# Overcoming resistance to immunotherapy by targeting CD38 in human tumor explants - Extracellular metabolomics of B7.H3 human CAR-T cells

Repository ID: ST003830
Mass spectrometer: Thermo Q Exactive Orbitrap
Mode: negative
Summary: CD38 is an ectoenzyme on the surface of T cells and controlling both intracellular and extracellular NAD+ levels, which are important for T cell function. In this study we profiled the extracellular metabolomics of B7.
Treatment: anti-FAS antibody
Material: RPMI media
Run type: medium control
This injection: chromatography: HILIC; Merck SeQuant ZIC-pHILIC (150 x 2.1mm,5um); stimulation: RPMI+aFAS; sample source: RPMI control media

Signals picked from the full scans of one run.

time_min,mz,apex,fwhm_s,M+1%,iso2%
8.55,309.063,1.2e8,9,8,2
8.55,278.056,7.4e7,8,-,-
8.55,308.066,2.7e7,9,-,-
8.55,339.073,1.5e7,9,12,4
8.55,338.077,3.8e6,9,-,-
8.55,329.072,2.9e6,8,-,-
8.57,307.047,2.7e8,8,10,2
8.57,337.058,7.0e7,10,13,3
8.57,306.051,6.7e7,8,-,-
8.57,336.061,1.8e7,10,-,-
8.57,327.056,6.1e6,9,15,-
8.57,291.052,3.0e6,7,-,-
8.57,299.061,2.9e6,8,-,-
8.59,163.024,2.5e8,11,6,1
8.59,335.042,1.5e8,8,11,3
8.59,334.046,3.6e7,8,-,-
8.59,89.024,2.1e7,10,-,-
8.59,96.969,1.6e7,9,-,-
8.59,263.057,1.1e7,7,8,-
8.61,103.003,5.6e7,9,4,1
8.61,323.078,5.5e7,6,11,2
8.61,353.089,2.1e7,7,9,-
8.61,322.082,1.4e7,6,-,-
8.61,258.981,7.5e6,6,-,-
8.61,352.093,5.2e6,7,-,-
8.63,351.073,6.1e7,6,12,3
8.63,350.077,1.6e7,6,-,-
8.63,260.979,7.6e6,6,-,-
8.63,242.066,5.4e6,11,12,-
8.63,343.088,3.1e6,7,-,-
8.65,113.024,5.7e6,7,7,-
8.67,280.103,2.7e6,9,-,-
8.69,115.003,7.9e6,6,-,-
8.69,319.006,6.5e6,10,16,37
8.69,283.029,4.2e6,11,-,-
8.71,190.035,1.1e7,13,7,-
8.72,290.088,3.4e6,10,14,-
8.72,320.062,2.9e6,10,-,-
8.74,96.970,2.1e7,10,-,-
8.74,129.019,6.4e6,7,-,-
8.76,89.024,2.8e7,17,-,-
8.76,115.003,1.5e7,10,5,-
8.76,333.063,4.0e6,10,13,-
8.78,145.014,5.2e8,13,6,1
8.78,180.991,8.0e6,11,6,34
8.78,92.928,4.8e6,26,-,-
8.78,94.925,2.7e6,26,-,-
8.80,118.051,1.5e7,5,-,-
8.80,214.997,1.0e7,11,7,32
8.84,161.009,6.7e6,24,-,-
8.84,219.050,5.0e6,19,-,-
8.84,144.006,4.6e6,15,-,-
8.84,99.009,3.0e6,25,-,-
8.84,142.998,2.7e6,19,-,-
8.86,215.022,1.0e7,15,-,-
8.86,174.040,5.3e6,18,11,24
8.88,128.035,2.0e8,17,5,1
8.88,154.062,9.9e7,11,6,1
8.88,129.019,5.9e7,9,6,-
8.88,118.051,3.3e7,9,4,-
8.88,191.019,3.1e7,10,8,-
8.88,96.970,2.2e7,8,-,-
8.88,308.098,2.0e7,10,13,-
8.88,379.068,1.6e7,11,14,-
8.88,105.019,8.9e6,17,4,-
8.88,117.019,5.9e6,15,-,-
8.88,158.082,2.7e6,16,-,-
8.90,215.032,1.5e9,16,7,34
8.90,163.073,8.2e6,10,-,-
8.90,378.072,4.6e6,13,-,-
8.90,164.012,3.3e6,14,-,-
8.90,217.018,3.3e6,17,-,-
8.90,130.062,3.0e6,10,-,-
8.92,231.062,9.8e6,8,11,-
8.93,197.022,6.7e6,22,-,-
8.93,226.996,6.5e6,13,-,-
8.93,294.082,6.1e6,10,-,-
8.93,323.062,3.0e6,31,-,-
8.95,96.970,2.9e7,6,-,-
8.97,89.024,3.5e7,7,-,-
8.97,98.967,1.2e7,29,-,-
8.97,165.031,3.5e6,8,-,-
8.99,75.008,2.7e6,8,-,-
9.01,87.009,7.4e6,33,-,-
9.01,365.053,5.2e6,9,12,-
9.01,337.058,3.8e6,8,-,-
9.03,165.040,7.0e8,11,6,1
9.03,353.089,2.2e8,10,12,3
9.03,339.073,2.1e8,8,11,3
9.03,352.093,5.5e7,10,-,-
9.03,338.077,5.3e7,6,-,-
9.03,130.051,3.2e7,10,5,-
9.03,195.051,1.4e7,10,8,-
9.03,369.084,3.4e6,7,-,-
9.05,88.040,1.2e7,8,5,-
9.05,533.152,6.9e6,11,21,-
9.05,307.114,2.9e6,13,15,-
9.05,310.114,2.9e6,9,-,-
9.07,89.024,7.7e7,6,-,-
9.07,165.046,4.0e6,10,-,-
9.07,75.009,3.4e6,16,-,-
9.09,94.980,1.6e7,8,-,-
9.09,269.087,3.8e6,14,13,-
9.09,83.014,2.9e6,7,-,-
9.11,119.035,1.8e7,13,4,-
9.11,331.047,4.3e6,14,15,-
9.11,95.014,3.8e6,14,8,-
9.11,541.137,3.6e6,18,25,-
9.13,89.024,7.4e7,10,4,-
9.13,179.056,7.3e7,13,7,1
9.13,113.024,6.3e7,14,6,1
9.13,71.014,2.7e7,7,4,-
9.13,143.035,2.0e7,9,-,-
9.13,359.119,1.6e7,11,15,4
9.13,149.045,5.8e6,13,-,-
9.14,295.042,2.0e7,14,10,8
9.16,101.024,4.9e7,17,5,1
9.16,131.035,1.6e7,10,5,-
9.16,85.029,9.0e6,16,-,-
9.16,125.024,7.0e6,22,8,-
9.18,161.045,7.8e7,15,7,1
9.18,96.970,5.5e6,18,-,-
9.18,83.014,3.1e6,9,-,-
9.20,127.051,1.0e7,3,-,-
9.20,547.167,6.9e6,10,26,5
9.22,367.105,9.6e7,11,14,3
9.22,366.109,2.3e7,11,-,-
9.22,94.980,2.2e7,40,-,-
9.22,555.155,5.2e6,9,23,-
9.22,203.020,3.2e6,14,-,-
9.22,283.029,2.7e6,16,9,-
9.24,351.074,5.2e6,11,10,-
9.24,554.158,2.7e6,8,-,-
9.26,325.125,4.0e7,9,11,2
9.26,323.078,2.7e6,10,12,-
9.30,145.062,7.3e8,10,0,1
9.30,146.065,4.1e7,10,2,-
9.30,114.056,3.6e6,42,7,-
9.32,127.051,4.9e7,11,5,-
9.32,128.035,3.9e7,14,-,-
9.32,313.112,1.5e7,10,10,-
9.32,379.068,1.3e7,11,15,4
9.32,383.100,1.1e7,8,14,3
9.34,195.051,2.2e7,9,6,2
9.34,124.007,1.3e7,5,-,-
9.34,321.063,4.9e6,11,12,-
9.34,145.057,4.0e6,9,-,-
9.34,378.072,3.7e6,11,-,-
9.35,173.009,4.5e6,19,-,-
9.35,142.998,3.8e6,8,7,-
9.35,130.087,3.6e6,77,-,-
9.35,82.030,3.1e6,15,-,-
9.35,293.098,2.8e6,10,-,-
9.37,363.073,1.4e7,7,15,3
9.37,362.077,4.1e6,7,-,-
9.37,226.996,3.7e6,17,7,41
9.39,266.087,3.0e6,11,-,-
9.39,299.097,2.7e6,8,-,-
9.41,349.058,3.9e6,10,12,-
9.43,375.037,9.7e6,11,15,4
9.45,131.046,8.8e7,11,4,1
9.45,359.042,6.3e7,9,13,3
9.45,113.035,1.7e7,10,5,-
9.45,358.046,1.5e7,9,-,-
9.45,175.032,3.5e6,11,-,-
9.47,174.017,7.7e6,16,-,-
9.47,113.024,6.4e6,18,-,-
9.47,347.042,3.5e6,10,15,-
9.47,316.035,2.7e6,10,-,-
9.49,175.024,4.7e8,13,7,1
9.49,351.056,1.2e7,10,13,4
9.49,115.003,1.2e7,14,5,-
9.49,317.032,1.1e7,10,13,2
9.49,114.019,7.9e6,14,5,-
9.49,421.096,4.9e6,13,15,-
9.49,278.998,3.5e6,14,7,-
9.51,89.024,1.2e7,38,-,-
9.55,261.072,4.3e6,13,11,-
9.57,362.036,4.4e6,10,-,-
9.58,186.004,1.0e7,13,7,-
9.60,225.099,5.6e6,12,10,-
9.64,367.051,1.3e7,21,13,3
9.68,104.035,1.9e7,5,-,-
9.68,273.025,6.2e6,10,12,-
9.72,243.014,5.3e6,12,10,-
9.74,129.019,1.8e7,16,5,-
9.74,87.009,5.9e6,18,4,-
9.76,104.035,3.9e7,8,4,1
9.76,74.025,9.5e6,12,2,-
9.76,247.045,2.8e6,23,10,-
9.82,196.072,5.1e6,10,9,-
9.85,128.035,3.1e7,7,6,1
9.87,146.046,2.1e8,9,6,1
9.87,102.056,1.0e7,9,5,-
9.87,152.059,9.0e6,9,-,-
9.87,315.080,6.1e6,9,10,-
9.87,168.027,4.6e6,12,7,-
9.87,174.040,4.5e6,10,6,-
9.89,131.082,5.5e6,10,5,-
9.89,174.088,4.7e6,10,7,-
9.89,132.030,4.0e6,3,-,-
9.99,94.980,2.1e7,27,-,-
10.03,287.049,5.6e6,9,9,4
10.05,132.030,1.5e8,10,4,1
10.05,137.040,7.3e6,10,-,-
10.05,115.003,4.0e6,13,5,-
10.05,88.040,3.7e6,13,-,-
10.05,154.012,3.6e6,10,5,-
10.08,75.009,5.9e6,13,3,-
10.10,435.078,6.1e6,16,17,5
10.12,337.106,1.1e7,10,10,2
10.12,364.069,6.3e6,18,13,3
10.16,113.024,3.6e6,14,-,-
10.18,277.056,1.1e7,15,10,2
10.20,166.014,3.4e6,9,8,-
10.20,122.024,2.7e6,10,6,-
10.22,175.024,1.1e7,7,6,-
10.26,164.056,6.5e7,17,6,1
10.28,274.104,3.8e6,9,11,-
10.30,89.024,7.5e6,16,-,-
10.32,117.019,4.3e7,10,5,1
10.32,87.009,8.4e6,8,-,-
10.35,94.980,2.2e7,9,-,-
10.37,260.023,4.1e6,14,10,5
10.43,85.029,3.3e6,12,-,-
10.47,409.043,4.3e7,17,14,4
10.47,391.032,3.3e7,18,15,3
10.47,427.053,1.5e7,15,13,4
10.47,455.084,1.3e7,10,16,4
10.47,408.046,1.1e7,17,-,-
10.47,390.036,8.1e6,18,-,-
10.47,426.057,3.4e6,17,-,-
10.47,454.088,3.2e6,12,-,-
10.49,94.980,2.3e7,12,-,-
10.49,209.030,2.3e7,18,7,2
10.49,87.009,1.8e7,5,3,-
10.49,401.057,1.7e7,16,15,4
10.49,419.067,7.2e6,15,15,4
10.51,383.046,1.6e7,17,14,4
10.53,147.030,6.5e7,21,6,1
10.53,129.019,5.4e7,20,5,1
10.53,165.040,5.9e6,23,7,-
10.53,99.009,5.7e6,21,5,-
10.53,85.029,4.5e6,8,5,-
10.55,191.019,9.6e7,21,7,1
10.55,87.009,1.9e7,9,3,-
10.55,111.008,9.3e6,6,6,3
10.57,260.998,4.8e6,8,7,8
10.58,239.016,1.3e8,10,6,9
10.58,120.012,9.7e6,10,3,5
10.58,151.984,3.1e6,9,-,-
10.60,163.024,3.8e6,12,5,-
10.60,247.030,3.1e6,9,-,-
10.62,407.027,7.1e6,6,12,-
10.62,425.037,4.1e6,5,14,-
10.62,207.014,3.7e6,13,7,-
10.64,96.969,1.2e8,3,-,-
10.64,336.993,7.9e6,8,7,8
10.66,288.996,9.5e6,10,6,3
10.66,307.007,4.1e6,10,9,-
10.72,314.905,7.1e6,16,-,-
10.72,412.882,5.8e6,15,-,-
10.74,96.969,3.9e8,12,0,1
10.74,194.946,3.0e8,10,0,2
10.74,176.936,2.3e8,9,0,1
10.74,292.923,5.5e7,9,1,3
10.74,512.822,1.4e7,14,6,5
10.74,158.925,1.4e7,10,-,-
10.74,390.900,7.3e6,9,-,-
10.74,216.928,6.3e6,17,-,-
10.74,488.876,2.9e6,9,-,-
10.76,78.959,4.8e7,12,-,-
10.76,414.845,1.9e7,12,5,2
10.76,174.947,1.2e7,14,-,-
10.76,334.879,1.0e7,10,5,4
10.76,236.902,6.8e6,12,-,-
10.78,254.913,1.5e7,12,-,-
10.78,398.886,3.7e6,15,-,-
10.80,128.035,1.8e7,16,5,-
10.87,115.003,4.6e6,6,4,-
10.87,377.016,3.0e6,9,13,-
10.89,133.014,3.9e7,10,4,1
10.89,105.019,2.0e7,17,3,1
10.89,78.959,1.6e7,7,-,-
10.89,177.004,4.3e6,16,-,-
10.89,277.032,3.1e6,14,9,-
10.89,461.044,2.8e6,12,17,8
10.91,179.056,1.0e8,12,7,1
10.91,363.068,3.5e6,13,11,6
10.95,365.053,7.6e6,8,13,-
10.95,345.057,4.3e6,10,14,4
10.95,273.072,2.8e6,10,14,-
10.97,113.024,3.3e6,40,-,-
10.99,129.019,4.5e6,12,-,-
11.05,433.134,5.9e6,10,11,3
11.09,407.027,3.1e6,12,14,-
11.09,75.009,2.7e6,16,-,-
11.11,335.157,4.7e7,13,13,2
11.11,245.125,8.4e6,13,10,-
11.11,173.104,6.8e6,13,7,-
11.11,89.024,4.8e6,5,-,-
11.11,272.040,3.4e6,13,12,-
11.12,393.011,4.5e6,16,12,-
11.18,207.014,5.6e7,17,7,2
11.20,423.022,2.5e8,13,14,4
11.20,135.030,2.5e8,22,0,1
11.20,422.026,6.1e7,13,-,-
11.20,136.033,1.1e7,22,2,1
11.22,94.980,1.8e7,51,-,-
11.22,89.024,5.4e6,24,-,-
11.22,415.036,3.0e6,16,16,5
11.24,101.024,9.1e6,12,-,-
11.45,428.084,2.8e6,12,13,9
11.51,205.035,3.3e6,12,8,-
11.59,455.084,4.0e6,12,16,4
11.59,440.132,3.3e6,12,20,3
11.63,118.998,8.4e6,11,4,2
11.65,201.004,2.8e6,12,7,-
11.74,94.980,1.7e7,37,-,-
11.78,172.958,2.7e6,42,-,-
11.80,307.151,3.0e6,27,-,-
11.84,313.003,6.2e6,9,6,3
11.84,199.969,6.0e6,9,3,8
11.86,165.040,7.7e6,11,5,-
11.86,209.030,4.5e6,11,6,2
11.86,88.988,4.4e6,4,-,-
11.98,288.949,1.2e7,13,-,-
11.98,287.953,3.2e6,13,-,-
12.00,88.988,9.5e7,11,2,1
12.00,210.972,9.5e6,12,1,3
12.00,220.939,7.2e6,8,3,3
12.00,200.965,2.9e6,11,4,-
12.08,96.960,1.2e7,4,-,-
12.08,270.938,3.4e6,15,-,-
12.16,89.024,3.1e6,8,-,-
12.18,174.937,5.2e6,11,-,-
12.18,118.942,3.3e6,13,-,-
12.20,96.960,1.4e8,8,0,7
12.20,194.927,7.7e7,11,0,9
12.20,216.909,1.0e7,14,-,-
12.22,111.009,7.0e6,12,1,1
12.26,173.009,6.1e6,12,6,2
12.26,129.019,4.3e6,11,5,-
12.28,191.019,1.4e8,14,7,1
12.28,111.008,9.6e6,12,6,1
12.32,294.993,6.5e6,13,5,3
12.38,94.980,1.7e7,7,-,-
12.38,89.024,3.1e6,100,-,-
12.42,216.981,7.4e6,21,8,4
12.49,94.980,1.7e7,13,-,-
12.51,131.082,1.7e7,16,6,1
12.87,172.958,3.6e6,39,-,-
12.99,116.983,1.3e7,7,-,-
13.15,116.983,1.7e7,17,3,1
13.38,94.980,1.7e7,14,-,-
13.40,189.004,6.6e6,12,7,1
13.42,94.980,1.7e7,6,-,-
13.52,145.098,6.7e7,17,0,-
13.52,146.101,4.5e6,17,2,-
13.52,153.112,2.7e6,16,-,-
13.56,319.063,3.3e6,19,-,-
13.67,94.980,1.5e7,6,-,-
13.89,94.980,1.8e7,23,-,-
13.93,101.024,3.7e6,16,-,-
13.94,369.198,5.7e6,36,-,-
14.02,131.082,6.5e7,20,5,-
14.02,521.326,1.8e7,20,21,4
14.02,347.216,1.5e7,17,13,-
14.02,695.441,8.3e6,20,31,6
14.02,195.086,3.7e6,38,7,-
14.04,173.104,3.1e8,20,7,-
14.04,156.077,6.9e6,20,6,-
14.06,174.101,4.4e6,20,7,-
14.08,183.112,3.0e6,20,-,-
14.23,94.980,1.8e7,14,-,-
14.33,172.958,1.0e7,36,-,-
14.33,101.024,3.2e6,143,-,-
14.33,154.947,3.0e6,35,-,-
14.46,94.980,1.7e7,40,-,-
14.74,194.905,1.9e7,55,-,-
14.74,195.905,3.1e6,53,7,2
14.76,272.883,6.7e6,78,-,-
15.35,94.980,1.4e7,26,0,-
15.47,254.981,3.0e6,14,6,4
15.55,94.980,1.4e7,12,-,-
15.82,94.981,1.3e7,7,-,-
15.86,94.980,1.4e7,5,-,-
16.00,94.980,1.4e7,11,-,-
16.22,94.980,1.3e7,8,-,-
16.34,94.980,1.3e7,17,-,-
16.81,94.980,1.3e7,43,-,-
17.35,100.985,6.4e6,6,-,-
17.39,94.980,1.3e7,16,-,-
17.52,80.012,8.1e6,7,-,-
17.66,100.985,6.3e7,14,-,-
17.66,272.921,7.5e6,32,-,-
17.68,188.939,7.5e7,34,3,-
17.68,206.949,2.2e7,34,4,2
17.68,164.964,3.1e6,36,-,-
17.70,162.960,3.0e8,34,-,-
